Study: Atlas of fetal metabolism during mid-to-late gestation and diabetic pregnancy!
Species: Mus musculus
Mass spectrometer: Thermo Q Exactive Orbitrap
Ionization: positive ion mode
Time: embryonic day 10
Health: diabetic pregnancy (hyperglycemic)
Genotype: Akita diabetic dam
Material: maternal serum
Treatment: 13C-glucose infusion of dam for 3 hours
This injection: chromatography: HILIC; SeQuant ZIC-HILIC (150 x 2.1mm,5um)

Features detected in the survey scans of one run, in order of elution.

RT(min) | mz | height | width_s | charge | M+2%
7.93 | 195.032 | 7.1e4 | 12 | - | -
7.93 | 207.158 | 4.9e4 | 105 | - | -
7.98 | 293.167 | 3.8e5 | 19 | - | -
7.98 | 293.070 | 3.2e5 | 21 | - | -
7.98 | 293.129 | 3.1e5 | 22 | - | -
7.98 | 293.059 | 2.6e5 | 16 | - | -
7.98 | 420.108 | 2.6e5 | 12 | - | -
7.98 | 323.055 | 2.5e5 | 12 | - | -
7.98 | 649.095 | 2.4e5 | 12 | - | -
7.98 | 293.055 | 2.2e5 | 18 | - | -
7.98 | 76.040 | 1.9e5 | 22 | - | -
7.98 | 88.039 | 1.1e5 | 15 | - | -
7.98 | 332.092 | 9.5e4 | 19 | - | -
7.98 | 146.043 | 7.3e4 | 21 | - | -
7.98 | 315.023 | 6.6e4 | 27 | - | -
7.98 | 73.524 | 5.9e4 | 15 | - | -
7.98 | 70.064 | 4.8e4 | 16 | - | -
7.98 | 119.090 | 4.3e4 | 114 | - | -
8.04 | 222.079 | 2.1e5 | 16 | - | -
8.04 | 607.156 | 1.6e5 | 15 | 1 | -
8.04 | 374.103 | 1.5e5 | 12 | - | -
8.04 | 78.766 | 1.4e5 | 19 | - | -
8.04 | 637.113 | 1.4e5 | 13 | 2 | -
8.04 | 175.107 | 1.1e5 | 19 | - | -
8.04 | 638.613 | 9.6e4 | 12 | - | -
8.04 | 123.040 | 8.4e4 | 16 | - | -
8.04 | 136.021 | 6.5e4 | 120 | - | -
8.04 | 629.627 | 6.1e4 | 13 | - | -
8.04 | 164.066 | 5.9e4 | 13 | - | -
8.04 | 234.133 | 5.2e4 | 102 | - | -
8.09 | 337.048 | 2.7e5 | 25 | - | -
8.09 | 315.012 | 2.6e5 | 28 | - | -
8.09 | 943.184 | 2.4e5 | 16 | 1 | -
8.09 | 371.074 | 1.3e5 | 28 | - | -
8.09 | 314.924 | 1.3e5 | 13 | - | -
8.09 | 429.978 | 9.8e4 | 55 | - | -
8.09 | 164.091 | 8.0e4 | 28 | - | -
8.09 | 116.107 | 5.6e4 | 16 | - | -
8.14 | 177.100 | 2.6e5 | 16 | - | -
8.14 | 490.161 | 2.0e5 | 16 | - | -
